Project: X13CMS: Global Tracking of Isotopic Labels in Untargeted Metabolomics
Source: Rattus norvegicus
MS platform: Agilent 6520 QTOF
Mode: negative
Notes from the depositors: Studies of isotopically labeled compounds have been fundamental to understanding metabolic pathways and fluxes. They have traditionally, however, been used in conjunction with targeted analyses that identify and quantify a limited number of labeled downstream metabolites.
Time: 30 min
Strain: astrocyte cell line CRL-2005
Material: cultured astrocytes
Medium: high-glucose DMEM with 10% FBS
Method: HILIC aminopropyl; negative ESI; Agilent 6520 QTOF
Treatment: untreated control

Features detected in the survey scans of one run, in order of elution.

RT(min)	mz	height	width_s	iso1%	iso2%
14.60	424.933	5.1e3	14	-	-
14.60	948.869	4.7e3	6	-	-
14.60	670.941	4.0e3	17	-	-
14.60	736.920	3.7e3	9	-	-
14.60	758.971	3.6e3	11	-	-
14.60	212.066	3.4e3	11	-	-
14.60	849.898	3.2e3	4	-	-
14.60	402.976	2.4e3	11	-	-
14.62	806.905	1.0e4	8	50	104
14.62	888.911	7.7e3	6	62	104
14.62	512.969	7.6e3	14	-	-
14.62	594.971	7.1e3	13	-	-
14.62	588.939	4.7e3	16	-	-
14.62	848.906	3.9e3	5	-	-
14.62	278.061	3.1e3	25	-	-
14.63	972.911	6.1e3	17	48	-
14.63	930.908	3.8e3	4	-	-
14.63	737.924	3.7e3	7	-	-
14.63	779.920	3.2e3	6	-	-
14.63	766.908	3.2e3	4	-	-
14.63	752.944	3.0e3	11	-	-
14.65	1054.912	5.0e3	9	-	-
14.65	901.929	4.5e3	7	-	-
14.65	678.965	3.5e3	14	-	-
14.65	861.928	3.4e3	5	-	-
14.65	751.949	3.3e3	8	-	-
14.65	212.070	3.0e3	12	-	-
14.65	708.936	2.9e3	7	-	-
14.66	860.937	4.3e3	13	-	-
14.66	1136.922	4.0e3	13	-	-
14.66	1012.913	3.3e3	4	-	-
14.66	1135.924	3.3e3	13	-	-
14.66	840.969	3.0e3	8	-	-
14.66	1095.903	2.7e3	5	-	-
14.66	832.447	2.5e3	10	-	-
14.68	790.947	4.5e3	42	68	-
14.68	1052.932	4.1e3	21	-	-
14.68	1024.938	3.7e3	32	-	-
14.68	943.929	3.2e3	8	-	-
14.68	1107.941	3.1e3	23	-	-
14.68	915.952	2.7e3	15	-	-
14.68	834.948	2.6e3	7	-	-
14.69	912.952	1.2e4	222	61	-
14.69	701.016	1.2e4	16	-	-
14.69	761.969	5.0e3	138	-	-
14.69	783.015	4.4e3	25	-	-
14.69	953.957	4.4e3	198	-	-
14.69	1065.942	4.2e3	40	-	-
14.69	955.952	3.9e3	61	-	-
14.69	1260.918	3.0e3	5	-	-
14.69	1298.936	2.9e3	30	-	-
14.69	663.035	2.5e3	11	-	-
14.69	1205.925	2.4e3	6	-	-
14.71	116.071	4.4e3	73	-	-
14.71	983.939	4.2e3	24	-	-
14.71	775.995	3.5e3	18	-	-
14.71	1216.939	3.4e3	29	101	-
14.71	941.954	2.9e3	8	-	-
14.71	873.450	2.6e3	13	125	-
14.72	114.056	1.0e4	51	-	-
14.72	1076.955	7.5e3	202	-	-
14.72	996.950	6.8e3	220	37	-
14.72	802.969	5.9e3	200	-	-
14.72	529.985	4.8e3	16	-	-
14.72	1271.946	3.6e3	174	-	-
14.72	901.939	3.6e3	14	-	-
14.72	1160.448	2.5e3	6	-	-
14.74	884.971	7.3e3	193	-	-
14.74	843.968	7.2e3	197	-	-
14.74	801.977	5.9e3	190	-	-
14.74	871.959	4.1e3	52	-	-
14.74	1147.941	4.0e3	15	-	-
14.74	1188.940	3.6e3	191	-	-
14.74	130.082	3.4e3	14	-	-
14.74	720.968	3.3e3	19	-	-
14.74	1299.927	3.3e3	24	-	-
14.74	1276.957	3.2e3	4	-	-
14.74	1037.457	3.1e3	36	128	-
14.74	1382.923	3.0e3	8	-	-
14.74	1310.947	2.8e3	13	-	-
14.74	914.453	2.7e3	9	-	-
14.74	1351.937	2.7e3	10	-	-
14.74	1287.927	2.7e3	10	-	-
14.74	1354.926	2.4e3	4	-	-
14.76	842.969	6.5e3	196	52	-
14.76	872.949	5.5e3	49	60	-
14.76	760.967	5.1e3	178	-	-
14.76	693.996	5.0e3	25	-	-
14.76	524.068	4.0e3	45	-	-
14.76	1176.936	2.8e3	8	-	-
14.76	1341.929	2.5e3	7	-	-
14.76	802.472	2.5e3	12	-	-
14.77	924.971	7.2e3	183	-	-
14.77	925.970	7.2e3	183	-	-
14.77	1270.946	4.1e3	157	-	-
14.77	770.074	4.0e3	53	-	-
14.77	1106.940	3.7e3	43	-	-
14.77	1258.942	3.4e3	36	-	-
14.77	955.455	3.0e3	28	-	-
14.77	1452.936	2.8e3	5	-	-
14.77	1422.925	2.8e3	12	-	-
14.79	883.978	7.0e3	181	-	-
14.79	1158.958	6.0e3	186	-	-
14.79	1200.955	5.0e3	178	-	-
14.79	731.986	4.4e3	149	-	-
14.79	606.071	4.1e3	43	-	-
14.79	1229.945	4.0e3	184	-	-
14.79	885.981	4.0e3	144	-	-
14.79	1311.943	3.8e3	188	-	-
14.79	966.474	3.7e3	175	-	-
14.79	884.472	3.6e3	194	-	-
14.79	1271.436	2.9e3	6	-	-
14.79	1370.965	2.9e3	7	-	-
14.79	1105.958	2.8e3	19	-	-
14.79	1475.954	2.8e3	40	-	-
14.79	861.998	2.8e3	17	-	-
14.79	1381.923	2.8e3	19	-	-
14.79	1036.460	2.7e3	15	-	-
14.79	1214.960	2.6e3	8	-	-
14.79	1241.458	2.5e3	5	230	-
14.80	1036.952	6.0e3	191	-	-
14.80	1078.459	3.3e3	45	-	-
14.80	1054.948	2.8e3	12	-	-
14.80	995.460	2.7e3	17	-	-
14.82	994.953	9.4e3	214	69	-
14.82	966.972	7.8e3	180	-	-
14.82	1240.958	5.1e3	181	113	-
14.82	442.066	4.4e3	53	-	-
14.82	1187.960	3.3e3	38	-	-
14.82	1119.460	3.2e3	45	116	-
14.82	1259.936	2.8e3	9	103	-
14.82	1190.951	2.4e3	6	-	-
14.83	1117.966	4.3e3	122	-	-
14.83	1322.961	4.2e3	161	-	-
14.83	1035.965	4.1e3	46	-	-
14.83	1269.962	3.8e3	126	-	-
14.83	1393.935	3.2e3	10	-	-
14.83	996.456	3.0e3	33	-	-
14.83	1464.932	3.0e3	24	-	-
14.83	1230.418	2.7e3	11	-	-
14.83	1077.464	2.6e3	17	-	-
14.83	1342.941	2.5e3	14	-	-
14.85	1078.952	6.5e3	206	41	-
14.85	954.949	5.6e3	202	-	-
14.85	1118.953	4.9e3	180	-	-
14.85	803.468	2.7e3	13	-	-
14.85	719.969	2.7e3	15	-	-
14.87	855.491	5.4e3	173	-	-
14.87	926.974	4.4e3	155	-	-
14.87	844.971	3.7e3	185	-	-
14.87	1364.955	3.6e3	160	-	-
14.87	1283.959	3.4e3	154	-	-
14.87	1218.942	3.2e3	15	-	-
14.87	890.963	3.0e3	8	-	-
14.87	1201.463	3.0e3	103	-	-
14.87	1064.946	2.6e3	9	-	-
14.87	1510.972	2.5e3	13	-	-
14.87	910.020	2.4e3	12	-	-
14.87	1318.967	2.4e3	9	-	-
14.87	751.956	2.4e3	6	-	-
14.88	856.991	1.1e4	209	-	-
14.88	1159.955	5.9e3	183	-	-
14.88	688.072	4.6e3	54	-	-
14.88	1351.960	3.1e3	52	-	-
14.88	1272.966	2.7e3	46	-	-
14.88	1516.930	2.4e3	13	-	-
14.90	1006.973	6.7e3	170	-	-
14.90	1323.957	5.0e3	160	-	-
14.90	1089.479	3.7e3	124	-	-
14.90	803.972	3.2e3	34	-	-
14.90	1445.948	2.6e3	17	-	-
14.90	1118.459	2.4e3	21	-	-
14.91	529.987	4.3e3	16	-	-
14.91	1282.955	4.3e3	169	-	-
14.91	1393.956	3.4e3	84	-	-
14.91	1358.968	3.4e3	12	-	-
14.91	1136.955	2.8e3	14	-	-
14.91	1463.932	2.5e3	20	-	-
14.91	1289.994	2.5e3	6	-	-
14.93	1077.954	6.7e3	193	-	-
14.93	1170.974	5.1e3	150	-	-
14.93	611.993	4.8e3	27	-	-
14.93	1487.960	3.5e3	105	93	-
14.93	1307.972	2.7e3	24	-	-
14.94	1160.955	5.4e3	194	-	-
14.94	1242.957	4.9e3	180	-	-
14.94	1049.480	4.3e3	173	-	-
14.94	1324.959	4.1e3	151	-	-
14.94	1199.965	3.9e3	152	-	-
14.94	1289.564	2.5e3	6	-	-
14.94	1067.994	2.4e3	8	-	-
14.96	1007.972	7.4e3	174	-	-
14.96	1189.951	2.9e3	22	-	-
14.96	1516.952	2.6e3	11	-	-
14.96	1200.460	2.4e3	16	-	-
14.96	992.021	2.4e3	11	-	-
14.97	938.992	9.7e3	195	-	-
14.97	967.481	4.0e3	159	101	-
14.97	1352.946	3.4e3	54	85	-
14.97	1499.967	3.2e3	115	-	-
14.97	1329.989	2.6e3	11	-	-
14.97	554.038	2.6e3	10	-	-
14.97	1422.946	2.5e3	15	-	-
14.97	1447.944	2.4e3	16	-	-
14.99	896.492	5.7e3	151	-	-
14.99	1281.963	4.1e3	156	-	-
14.99	925.473	3.8e3	184	-	-
14.99	1130.478	3.5e3	110	-	-
14.99	1242.451	3.3e3	29	-	-
14.99	1147.951	3.2e3	28	-	-
14.99	1434.947	3.2e3	57	-	-
14.99	1294.473	2.9e3	47	111	-
15.01	1059.994	8.8e3	130	-	-
15.01	1102.995	6.0e3	162	-	-
15.01	1253.974	5.8e3	152	-	-
15.01	1090.975	4.1e3	169	-	-
15.01	1131.981	4.1e3	155	-	-
15.01	1007.476	4.0e3	165	-	-
15.01	885.479	3.9e3	188	-	-
15.01	1334.970	3.8e3	131	-	-
15.01	732.984	3.3e3	91	-	-
15.01	130.084	3.0e3	10	-	-
15.01	1243.964	2.5e3	6	-	-
15.02	1047.980	6.7e3	150	-	-
15.02	1148.984	4.8e3	164	-	-
15.02	1201.956	3.5e3	182	-	-
15.02	1365.460	2.6e3	5	-	-
15.02	1570.951	2.5e3	5	-	-
15.04	895.990	1.1e4	161	-	-
15.04	814.987	6.9e3	170	-	-
15.04	1211.982	5.2e3	128	110	-
15.04	797.517	3.9e3	32	-	-
15.04	1312.968	3.9e3	100	-	-
15.04	1171.481	3.3e3	107	179	-
15.04	1283.463	2.8e3	77	-	-
15.05	694.019	4.9e3	11	-	-
15.05	1008.976	4.1e3	163	-	-
15.05	1428.986	3.6e3	122	-	-
15.05	1310.955	2.5e3	6	-	-
15.05	307.106	2.5e3	13	-	-
15.05	1436.957	2.4e3	8	-	-
15.07	965.979	7.0e3	173	-	-
15.07	879.528	6.3e3	123	-	-
15.07	1416.963	3.3e3	22	-	-
15.07	1446.958	3.1e3	111	-	-
15.07	1312.379	2.7e3	8	-	-
15.08	773.487	4.1e3	38	-	-
15.08	1370.993	3.5e3	22	-	-
15.08	1404.964	3.3e3	118	126	-
15.08	1365.954	2.9e3	37	-	-
15.08	1253.473	2.8e3	10	-	-
15.08	1569.960	2.6e3	18	-	-
15.10	977.993	1.0e4	136	-	-
15.10	1101.995	9.6e3	129	-	-
15.10	1089.974	7.2e3	149	-	-
15.10	61.020	3.6e3	271	-	-
15.10	1214.977	2.9e3	114	-	-
15.10	1421.964	2.5e3	9	-	-
15.12	1182.996	1.1e4	135	74	-
15.12	1088.976	6.3e3	149	-	-
15.12	1172.481	4.1e3	151	-	-
15.12	1218.969	3.1e3	28	-	-
15.12	1277.541	2.9e3	25	-	-
15.12	1416.965	2.9e3	8	-	-
15.12	1175.976	2.5e3	7	-	-
15.13	1142.992	6.2e3	125	-	-
15.13	530.051	3.6e3	11	-	-
15.13	1300.964	3.3e3	46	-	-
15.13	972.984	3.1e3	10	-	-
15.13	281.246	2.7e3	8	-	-
15.13	808.975	2.7e3	8	-	-
15.15	1054.978	2.8e3	23	-	-
15.15	1248.986	2.8e3	28	-	-
15.15	636.038	2.6e3	36	-	-
15.15	1460.962	2.5e3	8	-	-
15.16	1002.030	1.1e4	110	-	-
15.16	813.988	8.5e3	182	50	-
15.16	1073.013	6.3e3	122	-	-
15.16	1406.959	3.8e3	152	-	-
15.16	1336.469	2.8e3	29	-	-
15.16	1377.484	2.5e3	11	-	-
15.18	1060.496	5.5e3	130	-	-
15.18	1335.970	4.4e3	150	-	-
15.18	890.996	3.3e3	40	-	-
15.18	1388.974	3.3e3	26	-	-
15.18	1136.985	2.9e3	46	-	-
15.18	1382.964	2.8e3	39	-	-
15.18	1156.007	2.6e3	7	-	-
15.19	950.011	7.7e3	129	-	-
15.19	1048.974	7.4e3	159	61	-
15.19	1276.996	5.1e3	112	-	-
15.19	1172.976	3.9e3	160	-	-
15.19	1224.498	3.6e3	101	-	-
15.19	1212.478	3.4e3	49	-	-
15.19	839.012	3.2e3	75	-	-
15.19	1296.971	3.2e3	105	-	-
15.19	130.086	2.7e3	9	-	-
15.19	1096.001	2.6e3	9	-	-
15.21	826.022	1.2e4	135	55	-
15.21	962.038	1.2e4	126	-	-
15.21	1084.531	5.1e3	113	-	-
15.21	1195.998	4.7e3	138	-	-
15.21	1213.978	4.0e3	159	-	-
15.21	1359.986	3.4e3	114	-	-
15.21	1510.982	2.8e3	47	106	-
15.21	1045.018	2.8e3	19	-	-
15.21	1445.964	2.7e3	23	-	-
15.22	896.990	9.0e3	154	-	-
15.22	1044.035	7.6e3	121	-	-
15.22	921.020	4.3e3	119	-	-
15.22	1469.978	3.0e3	67	-	-
15.22	719.989	2.9e3	6	-	-
15.22	1523.977	2.7e3	14	-	-
15.22	910.022	2.7e3	30	-	-
15.24	1207.028	8.0e3	113	-	-
15.24	1002.532	6.1e3	112	-	-
15.24	1266.479	3.2e3	9	-	-
15.24	1459.973	2.8e3	58	-	-
15.24	1306.494	2.7e3	47	-	-
15.24	1400.987	2.5e3	17	-	-
15.24	1268.972	2.5e3	16	-	-
15.24	1430.984	2.4e3	14	-	-
15.26	1130.976	6.7e3	140	-	-
15.26	530.052	4.8e3	6	-	-
15.26	529.986	4.2e3	6	-	-
15.26	1048.477	4.1e3	160	-	-
15.26	1131.484	3.9e3	156	-	-
15.26	1210.994	2.5e3	10	-	-
15.27	1060.992	8.1e3	129	-	-
15.27	1113.517	5.0e3	117	-	-
15.27	1346.988	4.9e3	144	-	-
15.27	1265.497	3.4e3	20	-	-
15.27	1257.971	3.1e3	126	-	-
15.27	1155.529	3.0e3	15	-	-
15.27	1253.489	2.9e3	23	-	-
15.27	1295.467	2.8e3	9	-	-
15.29	307.026	1.1e4	220	-	-
15.29	256.235	7.8e3	323	-	-
15.29	785.507	3.9e3	140	117	-
15.29	1195.528	3.7e3	8	-	-
15.29	337.234	3.5e3	219	-	-
15.29	972.996	3.2e3	29	-	-
15.29	1285.980	2.8e3	20	-	-
15.30	60.018	1.0e4	274	-	-
15.30	1264.994	7.4e3	137	-	-
15.30	1195.003	6.3e3	118	-	-
15.30	1252.973	4.8e3	152	-	-
15.30	1226.996	2.4e3	15	-	-
15.32	1020.994	8.2e3	167	-	-
15.32	1141.992	6.9e3	139	-	-
15.32	694.036	6.0e3	8	-	-
15.32	1202.974	3.2e3	109	-	-
15.32	1307.517	2.7e3	22	-	-
15.33	978.991	9.0e3	138	-	-
15.33	1154.013	6.2e3	121	-	-
15.33	1114.008	5.7e3	120	-	-
15.33	838.526	4.2e3	111	-	-
15.33	1183.497	3.9e3	119	-	-
15.33	1208.019	3.7e3	106	-	-
15.33	955.458	2.4e3	6	-	-
15.35	1084.028	7.8e3	102	-	-
15.35	225.024	5.1e3	222	-	-
15.35	979.500	5.1e3	144	-	-
15.35	1142.496	4.3e3	141	-	-
15.35	1387.982	3.3e3	106	102	-
15.35	1330.007	3.1e3	93	-	-
15.35	1522.974	2.7e3	60	-	-
15.37	1031.013	1.1e4	114	-	-
15.37	1031.515	6.7e3	112	-	-
15.37	1126.029	5.1e3	122	-	-
15.37	1166.021	5.1e3	119	-	-
15.37	1448.969	2.9e3	37	-	-
15.37	1418.972	2.8e3	92	-	-
15.37	1196.512	2.7e3	15	-	-
15.37	1460.967	2.5e3	24	-	-
15.37	1024.946	2.5e3	9	-	-
15.38	785.006	8.3e3	130	-	-
15.38	908.513	8.1e3	114	-	-
15.38	1066.992	6.5e3	170	-	-
15.38	1265.992	6.4e3	129	-	-
15.38	1224.988	5.3e3	136	-	-
15.38	1085.018	3.5e3	109	-	-
15.38	1054.992	3.1e3	56	-	-
15.38	1096.009	2.6e3	45	-	-
15.40	1155.009	4.7e3	121	-	-
15.40	1102.500	4.7e3	143	-	-
15.40	1248.014	4.1e3	107	-	-
15.40	1003.022	4.1e3	109	-	-
15.40	1254.975	4.0e3	144	-	-
15.40	1371.002	3.8e3	94	-	-
15.40	1242.449	3.4e3	20	-	-
15.40	1166.531	3.3e3	93	-	-
15.40	1452.993	3.2e3	61	-	-
15.40	882.029	2.5e3	10	-	-
15.40	1516.955	2.4e3	14	-	-
15.41	838.021	8.5e3	133	-	-
15.41	1032.012	7.2e3	115	-	-
15.41	867.512	6.8e3	129	104	-
15.41	1417.970	3.9e3	122	-	-
15.41	1318.001	3.8e3	63	-	-
